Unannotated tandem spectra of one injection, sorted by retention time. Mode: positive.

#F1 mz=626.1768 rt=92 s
m/z (Th)  RelativeIntensity
623.034  100
624.032  36
622.029  16
393.972  15
188.067  15
205.100  10
364.108  8
541.021  8
248.925  6
416.979  6
540.004  6
127.089  6
353.963  5
622.940  5
154.048  5
258.099  5
316.101  5
559.014  5
116.070  5
494.015  5
182.084  5
137.042  5

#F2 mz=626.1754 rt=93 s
m/z (Th)  RelativeIntensity
623.035  100
624.038  31
622.024  10
342.126  7
326.065  7
290.930  7
126.057  7
396.976  6
540.965  6
188.073  6
215.145  6
268.086  5
455.986  5
541.020  5
415.932  5
236.056  5
623.943  5
218.980  5
220.052  5
416.977  5
558.965  5
229.102  5

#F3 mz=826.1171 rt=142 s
m/z (Th)  RelativeIntensity
622.028  100
188.071  48
204.087  28
205.098  27
623.034  17
366.146  11
274.088  8
189.068  8
625.039  5
431.228  4
262.114  4
540.009  4
186.079  4
624.065  4
269.142  4
751.308  4
503.261  4
230.080  4
159.091  3
163.053  3
347.176  3
126.060  3

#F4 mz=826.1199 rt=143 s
m/z (Th)  RelativeIntensity
622.026  100
188.071  61
205.095  33
204.084  22
623.037  21
168.063  9
621.935  9
189.073  8
138.054  7
366.139  6
186.075  5
215.059  4
281.113  4
197.042  4
528.185  4
146.060  4
274.086  3
126.056  3
408.185  3
360.198  3
663.173  3
408.165  3

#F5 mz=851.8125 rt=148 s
m/z (Th)  RelativeIntensity
274.091  100
366.140  53
292.101  47
204.086  43
168.064  19
275.096  11
167.035  11
229.151  10
657.229  10
528.191  7
293.112  7
367.145  6
179.033  6
256.074  5
197.043  5
658.244  4
215.060  4
731.259  4
205.088  3
138.052  3
230.158  3
233.158  3

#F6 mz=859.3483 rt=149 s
m/z (Th)  RelativeIntensity
204.088  100
704.344  70
366.139  66
163.060  49
274.092  26
705.345  23
173.092  23
325.111  22
528.186  21
367.143  13
501.268  13
454.218  11
164.066  10
145.052  9
186.078  9
168.067  9
292.100  9
535.239  8
690.245  8
431.227  7
205.089  7
532.262  6

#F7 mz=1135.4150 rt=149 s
m/z (Th)  RelativeIntensity
292.104  100
274.093  88
366.137  84
657.233  50
204.086  41
367.142  21
293.105  19
658.233  12
275.093  8
454.159  8
168.062  7
206.091  7
197.047  6
528.187  6
184.058  6
368.152  5
1077.437  5
366.082  5
186.076  5
205.096  5
325.119  4
139.035  4

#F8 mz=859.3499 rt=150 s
m/z (Th)  RelativeIntensity
204.087  100
704.346  67
366.138  49
163.060  48
705.348  21
173.092  19
325.112  17
528.193  17
532.261  15
454.219  14
205.090  13
367.144  10
690.245  9
501.266  9
535.244  9
454.718  8
168.065  8
186.077  8
274.140  7
529.199  7
145.049  7
706.346  5

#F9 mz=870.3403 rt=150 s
m/z (Th)  RelativeIntensity
204.084  100
163.060  97
704.344  40
173.090  38
145.048  29
168.068  23
726.335  21
366.143  21
325.109  18
528.194  17
127.040  16
501.264  14
705.358  11
174.094  10
347.094  10
529.192  9
789.797  8
532.262  8
274.144  8
704.193  8
535.765  7
126.061  7

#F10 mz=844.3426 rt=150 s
m/z (Th)  RelativeIntensity
204.087  100
163.061  56
704.342  50
173.093  28
366.134  24
705.351  19
528.196  18
367.147  14
501.269  13
532.254  11
205.086  11
295.107  10
529.192  10
325.114  10
213.115  9
735.337  9
126.051  8
127.042  7
454.712  7
609.277  7
115.041  7
498.194  7

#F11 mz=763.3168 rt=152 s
m/z (Th)  RelativeIntensity
204.086  100
704.346  36
173.091  33
163.060  26
274.139  13
145.049  12
366.137  11
186.075  11
705.350  11
532.260  11
205.090  11
168.065  10
295.100  8
431.211  7
501.259  6
138.051  5
528.190  5
206.086  4
735.326  4
85.028  4
407.155  4
164.069  3

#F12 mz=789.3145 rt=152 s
m/z (Th)  RelativeIntensity
204.087  100
163.060  67
173.092  53
366.140  25
704.345  19
274.135  18
145.049  18
168.068  14
367.146  14
205.091  13
347.101  13
325.118  10
174.097  10
127.043  9
528.175  9
726.335  9
501.254  8
138.057  8
735.327  8
705.352  7
368.126  6
167.116  6

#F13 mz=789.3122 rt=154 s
m/z (Th)  RelativeIntensity
204.087  100
163.060  40
366.141  25
126.056  23
704.345  23
173.089  22
145.050  19
368.128  15
324.135  15
138.056  14
726.325  14
274.137  13
528.194  12
205.092  12
127.038  12
347.098  10
168.065  10
690.266  10
370.170  9
705.345  8
532.260  8
164.063  8

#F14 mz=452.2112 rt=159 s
m/z (Th)  RelativeIntensity
213.122  100
116.073  21
110.075  16
216.100  14
129.100  11
84.047  11
129.064  10
209.093  9
138.082  9
147.048  9
181.089  9
278.150  9
212.105  8
85.045  8
277.157  8
223.072  8
170.063  8
177.059  8
196.070  8
136.072  8
109.025  7
245.052  7

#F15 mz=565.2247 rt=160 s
m/z (Th)  RelativeIntensity
134.095  100
197.128  28
385.156  14
223.107  13
349.138  13
315.114  8
127.039  8
135.101  8
305.148  5
195.113  5
242.120  4
265.116  4
331.132  4
475.168  4
151.126  4
130.080  4
244.108  3
367.143  3
285.123  3
171.111  3
213.110  3
386.153  3

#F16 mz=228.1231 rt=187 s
m/z (Th)  RelativeIntensity
183.091  100
115.053  36
142.067  16
182.082  14
168.070  14
181.079  7
116.061  5
184.093  5
94.052  4
120.049  4
128.057  4
162.108  4
152.056  4
167.058  4
147.090  4
157.080  4
130.059  4

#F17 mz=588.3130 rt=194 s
m/z (Th)  RelativeIntensity
310.176  100
213.123  99
279.144  27
166.060  25
195.112  21
116.069  19
376.191  19
268.079  16
126.051  15
251.147  14
214.131  14
311.181  13
177.055  12
199.069  11
188.104  10
261.133  9
162.053  9
192.068  9
297.151  9
249.112  9
185.058  9
147.039  8

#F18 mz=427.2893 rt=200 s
m/z (Th)  RelativeIntensity
184.072  100
215.137  20
104.108  16
245.134  11
86.095  8
187.040  5
162.054  4
125.000  4
213.111  4
279.135  4
225.097  3
145.097  3
227.131  3
133.105  3
147.042  3
157.104  3
185.070  3
267.108  3
120.080  3
166.066  3
259.103  3
125.096  3

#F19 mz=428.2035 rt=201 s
m/z (Th)  RelativeIntensity
184.074  100
104.107  26
215.139  15
185.077  12
125.001  8
313.130  6
110.069  6
189.112  5
245.138  4
109.034  4
136.077  4
169.043  4
119.047  4
267.061  4
208.062  4
141.068  4
410.187  3
197.131  3
190.121  3
145.028  3
130.063  3
87.102  3

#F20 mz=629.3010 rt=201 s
m/z (Th)  RelativeIntensity
213.123  100
214.127  17
310.181  8
198.119  7
539.295  7
169.085  6
175.122  6
147.041  5
399.152  5
309.151  5
209.091  5
116.075  5
300.147  5
271.105  5
354.091  4
323.180  4
181.050  4
295.151  4
190.095  4
322.212  4
136.066  4
215.135  4

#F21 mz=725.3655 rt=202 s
m/z (Th)  RelativeIntensity
493.279  100
494.282  33
495.290  18
188.031  3
214.197  3
190.046  3
229.206  2
213.123  2
162.055  2
208.065  2

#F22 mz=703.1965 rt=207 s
m/z (Th)  RelativeIntensity
162.054  100
190.048  77
208.059  47
334.094  24
493.282  24
316.086  18
213.119  17
191.053  16
352.096  16
270.085  16
146.061  13
163.060  13
232.057  12
265.117  12
109.031  11
298.071  11
494.287  11
127.037  10
192.065  10
324.132  10
92.049  9
250.059  9

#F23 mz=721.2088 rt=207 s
m/z (Th)  RelativeIntensity
190.051  100
162.055  88
208.060  58
493.284  43
494.283  19
352.102  17
334.098  17
209.067  13
207.062  12
213.122  11
191.054  10
146.061  10
187.106  8
157.130  8
478.194  8
173.094  7
177.058  7
316.075  7
246.096  7
110.076  7
192.059  6
262.070  6

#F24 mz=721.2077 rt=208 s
m/z (Th)  RelativeIntensity
190.051  100
208.060  74
162.055  72
334.088  35
493.282  25
191.051  21
316.079  18
494.287  17
352.100  15
163.057  12
209.065  10
298.076  10
207.066  8
147.046  7
174.047  7
175.113  6
204.069  6
268.084  6
177.055  6
157.097  6
250.067  6
335.093  6

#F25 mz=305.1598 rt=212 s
m/z (Th)  RelativeIntensity
145.028  100
177.053  79
149.061  43
117.031  23
131.049  20
112.090  16
146.032  10
235.077  10
134.036  9
91.055  8
193.099  7
162.048  7
118.066  7
130.066  7
240.195  7
130.104  6
93.071  6
120.082  6
135.117  6
100.017  6
110.075  6
148.114  6

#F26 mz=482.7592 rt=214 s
m/z (Th)  RelativeIntensity
187.144  100
215.139  56
209.080  26
177.055  22
425.211  16
181.086  14
220.098  13
175.120  11
188.147  8
223.105  8
308.192  8
213.088  7
210.083  7
153.090  7
149.060  7
184.074  7
216.143  7
234.109  6
173.093  6
136.074  6
185.163  6
86.096  5

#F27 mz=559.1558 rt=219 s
m/z (Th)  RelativeIntensity
162.054  100
190.049  30
208.060  11
163.058  7
191.052  5
177.055  4
251.141  3
316.080  3
146.055  3
249.130  3
262.069  2
229.151  2
109.031  2
297.139  2
163.038  2

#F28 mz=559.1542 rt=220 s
m/z (Th)  RelativeIntensity
162.055  100
190.050  25
208.062  21
163.057  16
269.149  12
177.054  11
395.291  8
393.298  7
146.061  7
159.095  6
316.085  6
187.146  6
184.069  6
186.137  5
136.076  5
207.073  5
311.141  5
209.064  5
265.161  5
251.143  5
136.094  5
249.127  5

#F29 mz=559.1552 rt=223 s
m/z (Th)  RelativeIntensity
162.055  100
190.049  27
208.059  15
163.057  12
177.058  4
209.063  4
191.054  3
146.059  3
270.075  2
377.284  2

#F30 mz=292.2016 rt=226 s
m/z (Th)  RelativeIntensity
147.045  100
119.050  22
204.103  20
148.049  10
91.055  6

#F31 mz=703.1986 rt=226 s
m/z (Th)  RelativeIntensity
208.060  100
162.056  93
190.049  86
174.056  52
316.077  34
334.097  29
177.051  26
146.061  21
352.104  17
207.059  15
192.067  14
209.070  12
259.091  12
300.091  12
292.204  11
263.135  11
163.060  10
280.082  10
191.056  9
260.124  9
128.039  8
229.158  8

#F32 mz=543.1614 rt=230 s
m/z (Th)  RelativeIntensity
146.060  100
174.054  23
192.064  19
162.054  16
213.124  11
190.052  8
177.053  7
147.064  6
175.059  5
128.051  5
86.096  4
239.172  4
211.149  4
147.047  3
206.045  3
163.058  3
305.125  3
188.076  3
220.106  3
300.094  3
116.074  3
315.162  3

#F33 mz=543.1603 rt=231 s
m/z (Th)  RelativeIntensity
146.059  100
174.055  20
162.056  18
147.062  12
177.058  8
192.065  8
208.067  7
193.071  6
190.046  6
213.123  6
175.057  5
191.062  4
540.346  4
248.130  3
173.121  3
197.099  3
120.084  3
116.068  3
246.068  3
109.027  3
275.176  3
155.118  3

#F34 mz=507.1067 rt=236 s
m/z (Th)  RelativeIntensity
228.047  100
256.043  19
147.042  10
229.051  10
416.261  10
230.042  9
177.055  6
274.057  6
417.271  6
121.098  5
331.071  5
156.078  5
504.283  5
263.131  5
462.266  5
215.161  4
459.270  4
207.072  4
505.294  4
333.135  4
250.148  4
292.111  3

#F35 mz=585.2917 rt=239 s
m/z (Th)  RelativeIntensity
166.050  100
295.167  29
585.291  19
138.058  16
120.080  16
297.156  15
181.099  11
167.054  11
177.052  9
122.063  8
541.266  7
263.142  7
116.072  7
146.058  6
276.171  6
207.064  6
294.177  5
148.038  5
325.150  5
170.116  5
251.139  5
279.144  5

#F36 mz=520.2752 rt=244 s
m/z (Th)  RelativeIntensity
271.060  100
272.062  24
177.058  11
145.026  8
162.060  8
240.138  7
120.081  7
263.139  6
86.094  5
157.100  5
207.062  4
287.141  4
178.055  4
127.053  4
199.103  4
127.111  4
87.097  4
215.140  3
146.058  3
264.141  3
261.153  3
229.194  3

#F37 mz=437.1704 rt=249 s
m/z (Th)  RelativeIntensity
378.096  100
204.102  29
379.095  27
147.044  22
349.073  21
420.152  15
421.144  9
318.054  9
367.079  9
366.099  9
276.134  8
348.089  8
316.063  7
120.077  7
319.057  6
378.019  6
321.073  5
177.058  5
291.061  5
306.048  5
323.094  5
229.136  5

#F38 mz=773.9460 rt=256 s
m/z (Th)  RelativeIntensity
480.279  100
498.287  26
462.268  24
208.064  16
481.286  15
215.137  10
259.159  9
192.071  8
263.139  7
126.020  7
463.270  7
482.271  7
207.065  6
516.295  6
499.303  6
295.230  6
355.264  6
209.083  5
316.091  5
306.138  5
415.169  5
480.219  4

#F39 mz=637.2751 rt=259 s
m/z (Th)  RelativeIntensity
177.054  100
145.028  16
178.054  15
147.043  11
207.068  9
175.036  8
331.183  8
263.133  7
462.257  6
162.054  6
373.125  6
211.141  5
164.075  5
116.067  5
149.061  5
379.190  5
213.118  4
295.188  4
208.065  4
319.247  4
462.290  4
325.133  4

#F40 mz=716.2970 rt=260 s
m/z (Th)  RelativeIntensity
716.298  100
207.069  16
177.053  16
462.279  14
344.180  10
208.061  10
714.379  9
309.144  9
554.238  9
462.244  8
289.147  8
556.248  8
441.209  8
272.124  7
317.156  7
175.043  7
86.095  7
502.246  7
325.110  7
176.034  7
273.122  6
538.291  6

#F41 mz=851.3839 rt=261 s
m/z (Th)  RelativeIntensity
177.055  100
265.154  83
441.202  45
411.192  45
235.143  29
266.157  16
412.194  14
291.134  12
178.059  11
147.046  9
442.204  9
236.145  7
261.124  4
248.127  4
247.143  2
413.202  2
443.216  2

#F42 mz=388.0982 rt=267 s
m/z (Th)  RelativeIntensity
228.047  100
147.046  17
182.060  16
229.054  9
144.081  9
194.063  6
256.043  5
120.079  5
125.104  5
159.029  5
159.115  4
205.060  4
331.214  4
193.064  4
156.080  4
103.053  4
91.054  4
167.046  4
185.132  4
150.065  4
135.045  4
271.121  4

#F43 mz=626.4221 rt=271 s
m/z (Th)  RelativeIntensity
623.033  100
626.417  35
624.036  34
227.176  33
216.132  31
115.088  27
185.128  25
298.205  23
209.082  21
215.135  19
311.205  17
207.069  16
329.210  14
181.046  13
198.125  13
146.058  13
177.052  12
224.144  11
399.270  10
541.006  10
479.260  10
210.171  10

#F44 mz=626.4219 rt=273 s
m/z (Th)  RelativeIntensity
623.035  100
624.039  36
541.012  16
559.018  13
147.047  13
177.058  11
297.111  10
201.056  10
478.989  10
413.307  7
466.264  7
353.022  7
149.136  7
460.181  7
462.294  7
163.110  7
175.034  7
319.248  7
146.059  6
626.430  6
155.107  6
254.063  6

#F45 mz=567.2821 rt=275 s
m/z (Th)  RelativeIntensity
261.124  100
197.105  36
310.189  26
259.109  24
177.053  22
260.113  19
262.133  18
162.053  16
192.062  12
534.199  11
313.190  10
517.191  9
116.069  9
208.052  8
205.118  8
200.104  8
233.125  7
321.128  7
338.181  7
166.100  7
177.124  7
326.142  7

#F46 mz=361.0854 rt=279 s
m/z (Th)  RelativeIntensity
228.048  100
229.051  17
182.061  14
194.058  8
200.047  6
147.048  4
143.083  4
159.111  4
107.083  4
228.007  4
166.064  3
121.066  3
301.151  3
123.077  3
300.143  3
154.065  3
165.126  3
230.041  3
199.027  3
153.056  3
183.091  2
200.015  2

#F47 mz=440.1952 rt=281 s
m/z (Th)  RelativeIntensity
177.055  100
145.028  20
178.057  13
265.154  11
319.188  11
323.091  8
248.127  4
440.192  4
203.113  4
438.296  3
165.091  3
130.051  3
422.156  3
175.061  3
277.143  2
199.144  2
95.091  2
117.031  2
247.148  2
377.258  2

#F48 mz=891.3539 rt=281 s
m/z (Th)  RelativeIntensity
177.055  100
291.133  72
181.049  21
387.148  21
292.135  19
439.187  18
415.139  16
207.067  16
579.195  15
382.143  14
235.097  13
178.058  12
403.133  11
565.210  10
381.140  9
433.145  9
145.030  8
417.161  8
316.079  7
388.146  7
174.055  6
217.079  6

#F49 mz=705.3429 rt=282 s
m/z (Th)  RelativeIntensity
208.060  100
190.050  50
162.057  37
126.023  20
462.262  13
209.064  13
337.258  10
207.063  9
95.088  9
480.275  8
393.186  8
161.129  8
197.084  7
318.177  7
127.024  7
146.058  7
173.125  7
177.058  7
355.266  7
463.261  6
179.108  6
177.121  6

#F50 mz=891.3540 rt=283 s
m/z (Th)  RelativeIntensity
177.054  100
291.133  60
181.053  20
292.144  16
334.085  14
207.059  13
439.183  13
579.186  11
433.148  11
387.149  11
208.068  10
565.173  10
277.211  9
566.204  9
164.042  8
182.057  8
352.106  8
179.060  8
221.082  8
381.145  7
462.268  7
190.053  7

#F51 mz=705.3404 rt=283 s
m/z (Th)  RelativeIntensity
208.061  100
162.056  44
190.048  33
462.267  17
191.052  16
337.248  15
177.054  14
126.022  11
209.066  10
291.134  10
355.260  10
204.107  9
361.174  9
288.150  8
210.053  8
233.167  8
480.270  8
95.087  8
319.238  8
191.026  7
331.084  7
376.166  7

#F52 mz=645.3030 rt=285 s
m/z (Th)  RelativeIntensity
177.054  100
498.260  68
234.111  65
468.251  47
191.072  39
181.046  38
322.216  35
480.252  27
499.258  25
204.098  21
147.042  16
145.028  15
178.056  15
450.245  13
413.300  13
481.249  12
305.186  12
469.250  11
248.126  11
323.214  10
263.139  10
167.070  10

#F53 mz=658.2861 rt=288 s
m/z (Th)  RelativeIntensity
191.105  100
151.075  97
332.189  64
205.123  54
177.054  26
482.254  25
175.076  24
126.023  22
177.088  19
207.174  17
344.187  16
217.086  16
357.241  14
318.178  14
219.177  13
333.192  12
483.265  11
192.111  10
231.055  10
264.128  10
152.081  10
366.213  10

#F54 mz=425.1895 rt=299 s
m/z (Th)  RelativeIntensity
177.055  100
147.044  42
145.028  34
117.032  13
354.278  11
308.070  11
119.053  9
178.061  9
377.279  9
313.227  8
351.093  8
265.146  8
407.280  8
183.148  8
193.123  8
295.249  7
278.186  7
247.169  7
123.058  7
261.106  7
146.031  7
125.091  6

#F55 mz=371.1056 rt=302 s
m/z (Th)  RelativeIntensity
228.047  100
216.193  17
200.200  11
182.061  10
198.184  9
229.055  7
202.209  7
166.063  6
230.044  5
119.094  4
184.204  4
162.056  4
203.219  4
143.085  3
124.111  3
201.199  3
228.000  3
205.005  3
139.075  3
158.110  3
170.059  3
327.126  3

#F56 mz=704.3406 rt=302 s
m/z (Th)  RelativeIntensity
462.266  100
208.059  32
463.276  29
669.318  17
338.247  12
201.120  12
480.267  11
337.248  10
173.127  9
464.269  8
701.355  7
263.137  7
86.097  7
687.331  7
670.325  6
175.113  6
319.230  6
315.169  6
147.043  5
688.327  5
192.064  5
701.293  4

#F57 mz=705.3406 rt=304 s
m/z (Th)  RelativeIntensity
462.266  100
208.060  49
337.250  48
463.269  29
530.247  14
162.054  13
319.238  13
209.067  12
215.144  8
227.141  8
190.050  8
209.131  7
338.261  7
126.024  7
229.162  7
177.055  6
227.172  6
464.271  6
669.308  6
380.185  5
228.042  5
213.163  5

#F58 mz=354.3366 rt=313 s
m/z (Th)  RelativeIntensity
354.333  100
200.200  55
179.033  54
297.076  12
254.056  10
198.184  10
201.205  8
137.129  7
297.050  6
202.215  6
173.138  6
203.177  6
113.026  5
157.072  5
197.042  5
184.117  5
199.072  5
198.045  4
211.136  4
282.049  4
338.290  4
255.212  4

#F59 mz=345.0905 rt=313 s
m/z (Th)  RelativeIntensity
228.047  100
182.060  15
229.051  10
194.061  6
166.067  6
165.094  5
167.069  5
109.063  5
183.062  4
254.047  4
200.049  3
105.068  3
168.072  3
184.107  3
153.064  3
178.131  3
128.066  3
137.102  3
84.082  3
202.103  3
109.099  3
280.133  3

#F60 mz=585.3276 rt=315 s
m/z (Th)  RelativeIntensity
216.102  100
329.184  45
217.102  20
330.190  13
147.048  10
116.067  9
284.158  9
177.051  9
109.100  8
119.084  7
132.103  7
136.075  6
295.188  6
133.105  6
175.121  6
205.108  6
322.172  6
151.112  6
299.130  6
209.132  6
115.090  6
357.167  6

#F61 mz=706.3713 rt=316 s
m/z (Th)  RelativeIntensity
462.268  100
463.269  25
192.062  22
337.254  21
653.342  16
146.061  13
319.239  10
462.213  10
379.294  10
671.321  9
229.121  8
174.055  8
167.071  8
151.037  7
137.076  7
263.139  7
305.150  7
210.139  6
126.022  6
199.114  6
672.354  6
208.070  6

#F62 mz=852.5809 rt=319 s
m/z (Th)  RelativeIntensity
379.294  100
361.284  40
380.297  20
362.288  11
344.257  4
229.153  4
381.295  3
365.315  3
246.151  3
359.239  3

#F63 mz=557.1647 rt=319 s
m/z (Th)  RelativeIntensity
177.054  100
269.223  38
169.049  26
225.197  16
120.082  16
151.110  15
215.137  14
297.220  13
145.026  13
135.124  12
147.041  11
165.085  9
271.147  9
330.015  8
363.309  8
141.142  8
254.199  8
109.102  8
178.062  8
131.087  8
231.213  8
455.312  7

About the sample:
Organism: Mus musculus
MS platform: maXis
Preparation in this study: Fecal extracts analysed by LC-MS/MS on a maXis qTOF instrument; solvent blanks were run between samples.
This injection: method: maXis qTOF, LC-MS/MS; material: feces; time: 48 hours; treatment: antibiotics (ampicillin, vancomycin, neomycin, metronidazole) and bile acid gavage
Project: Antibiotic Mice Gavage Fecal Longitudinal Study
